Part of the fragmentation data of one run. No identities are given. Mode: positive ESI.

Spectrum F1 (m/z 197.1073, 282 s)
154.0478 (100), 70.0269 (54), 124.0827 (54), 98.0265 (52), 169.1092 (38), 197.1065 (38), 153.0397 (19), 100.0431 (15), 155.0517 (15), 141.1121 (14), 72.0426 (14), 111.9948 (10), 152.0811 (7), 119.0187 (7)

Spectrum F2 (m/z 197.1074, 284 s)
154.0480 (100), 98.0262 (56), 197.1070 (54), 70.0266 (44), 124.0820 (39), 169.1098 (25), 153.0405 (20), 141.1118 (19), 100.0418 (13), 72.0430 (13), 137.0422 (7), 155.0519 (6), 111.9946 (6), 125.0413 (5)

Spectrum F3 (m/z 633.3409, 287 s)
280.1299 (100), 308.1265 (53), 281.1338 (19), 309.1314 (14), 211.1238 (10), 183.1277 (9), 229.1349 (7), 326.1952 (6), 213.0452 (3), 185.0518 (3), 282.1422 (2), 150.9811 (2), 631.4096 (2), 244.1143 (2)

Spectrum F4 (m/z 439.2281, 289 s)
280.1303 (100), 281.1335 (19), 185.0483 (19), 213.0462 (17), 212.0632 (14), 437.1904 (10), 262.1185 (6), 167.0365 (6), 195.0349 (5), 308.1253 (5), 214.0485 (3), 186.0526 (3), 309.1329 (3), 263.1195 (2)

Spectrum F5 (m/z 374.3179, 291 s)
255.2157 (100), 256.2194 (18), 130.9726 (10), 148.9849 (4), 374.3149 (3), 223.0299 (3), 166.9966 (2), 257.2220 (2), 116.0445 (1), 95.0500 (1), 110.0403 (1), 115.0534 (1), 289.0943 (1), 86.9370 (1)

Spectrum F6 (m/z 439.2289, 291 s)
280.1300 (100), 185.0481 (23), 281.1332 (21), 213.0463 (17), 437.1868 (14), 212.0626 (13), 167.0364 (7), 262.1186 (6), 195.0344 (4), 263.1247 (4), 308.1299 (3), 224.0601 (3), 183.1275 (3), 186.0510 (3)

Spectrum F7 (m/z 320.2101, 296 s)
120.0503 (100), 166.0617 (13), 148.9828 (13), 130.9727 (8), 121.0553 (7), 103.0205 (5), 167.0670 (4), 228.9494 (4), 166.9968 (3), 131.0186 (3), 166.9576 (3)

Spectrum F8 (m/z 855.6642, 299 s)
583.4235 (100), 347.2005 (41), 329.1894 (37), 584.4261 (35), 311.1763 (13), 585.4290 (10), 348.2041 (8), 330.1928 (7), 317.1952 (3), 312.1811 (3), 586.4283 (2), 587.4193 (1), 293.1646 (1), 349.2023 (1)

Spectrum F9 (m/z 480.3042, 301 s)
211.1239 (100), 339.2778 (66), 340.2824 (28), 329.1896 (12), 83.0488 (9), 97.0662 (9), 135.0893 (8), 110.0403 (6), 109.0709 (6), 183.1277 (6), 121.0746 (6), 215.1176 (5), 95.0526 (4), 330.1866 (4)

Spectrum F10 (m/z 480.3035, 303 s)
339.2780 (100), 340.2824 (19), 308.2821 (12), 83.0486 (7), 95.0514 (5), 135.0874 (5), 283.2477 (5), 265.2357 (5), 121.0707 (5), 97.0678 (4), 309.2864 (4), 284.2506 (4), 211.1258 (4), 120.0528 (3)

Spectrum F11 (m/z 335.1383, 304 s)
169.0613 (100), 155.0444 (98), 181.0626 (27), 167.0453 (24), 156.0484 (13), 197.0922 (12), 139.0108 (11), 168.0495 (7), 95.0534 (6), 170.0631 (6), 81.0350 (6), 127.0109 (6), 113.0269 (6), 148.9847 (4)

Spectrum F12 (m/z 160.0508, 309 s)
130.0359 (100), 143.0452 (29), 160.0516 (29), 117.0248 (13), 83.9778 (12), 92.9873 (12), 132.0522 (11), 115.0216 (11), 131.0391 (9), 142.0348 (9), 116.0276 (7), 146.0481 (7), 144.0493 (7), 145.0391 (6)

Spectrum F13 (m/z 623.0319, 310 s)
540.0037 (100), 623.0314 (82), 477.9846 (38), 558.0158 (31), 393.9629 (25), 475.9898 (22), 455.9829 (21), 413.9701 (16), 331.9432 (13), 415.9669 (13), 541.0079 (9), 351.9512 (9), 289.9303 (7), 457.9784 (6)

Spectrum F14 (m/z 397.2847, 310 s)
397.2865 (100), 327.1773 (12), 345.1850 (11), 148.9868 (9), 307.1183 (7)

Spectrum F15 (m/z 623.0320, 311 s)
540.0038 (100), 623.0312 (83), 477.9851 (38), 558.0153 (33), 393.9624 (23), 475.9899 (23), 455.9825 (21), 413.9715 (15), 415.9665 (15), 331.9428 (13), 351.9503 (10), 541.0064 (9), 289.9304 (7), 457.9793 (6)

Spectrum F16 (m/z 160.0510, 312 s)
130.0374 (100), 132.0519 (31), 160.0517 (29), 115.0211 (28), 143.0448 (23), 117.0263 (21), 92.9855 (8), 131.0407 (8), 146.0471 (7), 103.0201 (6), 133.0243 (6), 105.0408 (6), 142.0384 (5), 132.0226 (4)

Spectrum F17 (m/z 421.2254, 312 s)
421.2265 (100), 321.1321 (100), 130.9725 (92), 146.9553 (74), 221.0344 (54), 148.9868 (51), 166.9992 (34), 419.1758 (30), 112.9602 (23), 120.0493 (20), 393.9644 (19), 100.9561 (19), 211.1253 (17), 322.1346 (13)

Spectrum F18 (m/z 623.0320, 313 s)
540.0040 (100), 623.0318 (82), 477.9849 (39), 558.0148 (33), 393.9633 (25), 475.9890 (21), 455.9825 (21), 413.9706 (17), 331.9429 (14), 415.9661 (14), 541.0051 (11), 351.9507 (10), 289.9296 (9), 457.9790 (6)

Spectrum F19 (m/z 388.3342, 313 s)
283.2492 (100), 132.0729 (63), 284.2532 (22), 114.0609 (12), 388.3323 (10), 133.0764 (8), 148.9855 (6), 166.9987 (6), 130.9716 (5), 150.0865 (4), 223.0429 (3), 120.0524 (3), 95.0514 (3)

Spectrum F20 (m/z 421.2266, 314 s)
130.9730 (100), 148.9858 (64), 421.2278 (48), 146.9562 (45), 419.1753 (40), 321.1331 (31), 221.0354 (21), 112.9583 (18), 120.0510 (18), 166.9961 (17), 110.0397 (13), 331.9383 (13), 217.1095 (11), 155.0560 (11)

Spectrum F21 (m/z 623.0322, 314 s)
540.0040 (100), 623.0322 (79), 477.9850 (36), 558.0154 (29), 475.9899 (23), 393.9631 (22), 455.9839 (19), 413.9706 (14), 415.9656 (14), 331.9431 (14), 351.9506 (10), 541.0063 (8), 289.9300 (7), 457.9793 (6)

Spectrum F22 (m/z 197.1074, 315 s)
154.0473 (100), 124.0823 (59), 197.1071 (51), 98.0265 (50), 70.0259 (47), 169.1092 (47), 153.0401 (22), 141.1109 (18), 100.0429 (15), 137.0406 (10), 72.0449 (9), 111.9943 (9), 155.0502 (9), 152.0802 (8)

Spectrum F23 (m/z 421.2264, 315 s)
130.9738 (100), 148.9849 (68), 362.2601 (49), 166.9980 (40), 321.1367 (35), 211.1225 (29), 413.9678 (27), 123.0881 (20), 393.9574 (20), 82.9456 (19), 112.9598 (17), 84.0456 (17), 118.9728 (17), 183.1264 (17)

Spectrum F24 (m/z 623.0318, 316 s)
540.0036 (100), 623.0312 (84), 477.9854 (35), 558.0147 (33), 475.9894 (20), 393.9624 (19), 455.9816 (17), 415.9657 (12), 413.9684 (12), 541.0063 (10), 351.9511 (10), 331.9427 (9), 457.9785 (7), 289.9293 (5)

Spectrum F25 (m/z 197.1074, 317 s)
154.0479 (100), 98.0260 (59), 124.0816 (58), 70.0262 (51), 169.1084 (36), 197.1070 (36), 72.0430 (18), 111.9965 (15), 100.0426 (13), 153.0415 (12), 137.0431 (11), 141.1123 (11), 155.0475 (8), 152.0793 (8)

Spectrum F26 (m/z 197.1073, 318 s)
154.0478 (100), 98.0275 (56), 124.0831 (53), 197.1076 (36), 70.0265 (34), 169.1095 (28), 153.0397 (16), 72.0423 (13), 141.1104 (12), 152.0823 (8), 155.0475 (7), 180.0792 (7), 100.0406 (7), 111.9964 (6)

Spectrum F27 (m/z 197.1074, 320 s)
154.0475 (100), 98.0265 (89), 124.0835 (67), 70.0273 (65), 169.1096 (43), 197.1062 (35), 153.0388 (30), 141.1113 (25), 100.0420 (20), 72.0421 (20), 137.0431 (9), 155.0540 (9), 125.0389 (7), 126.0115 (7)

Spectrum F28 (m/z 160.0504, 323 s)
130.0365 (100), 160.0492 (35), 143.0443 (30), 132.0522 (27), 115.0232 (25), 117.0266 (24), 92.9869 (13), 118.0343 (11), 120.0266 (9), 111.9968 (9), 131.0387 (9), 142.0386 (7), 103.0211 (5)

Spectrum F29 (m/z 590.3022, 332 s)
311.2824 (100), 312.2856 (29), 244.0674 (4), 510.3448 (4), 547.2794 (2), 164.1010 (2), 511.3417 (1), 313.2864 (1), 321.2231 (1), 229.1384 (1), 183.1264 (1)

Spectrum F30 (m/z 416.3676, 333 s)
297.2664 (100), 283.2485 (69), 298.2699 (22), 284.2541 (15), 416.3638 (6), 132.0756 (4), 119.0554 (4), 374.2263 (3)

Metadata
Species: Staphylococcus sp.
Acquired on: impact HD
Study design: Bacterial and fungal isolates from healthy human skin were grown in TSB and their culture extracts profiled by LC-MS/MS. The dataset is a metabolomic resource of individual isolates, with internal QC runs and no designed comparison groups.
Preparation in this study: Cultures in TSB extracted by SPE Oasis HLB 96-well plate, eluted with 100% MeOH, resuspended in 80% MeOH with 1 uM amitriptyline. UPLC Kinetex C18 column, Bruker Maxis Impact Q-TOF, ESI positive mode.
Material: culture extract of skin isolate
Setting: human skin isolate
Extract: SPE HLB, 100% MeOH elution
Medium: TSB
Project: Human Skin Microbiome Isolates
Repository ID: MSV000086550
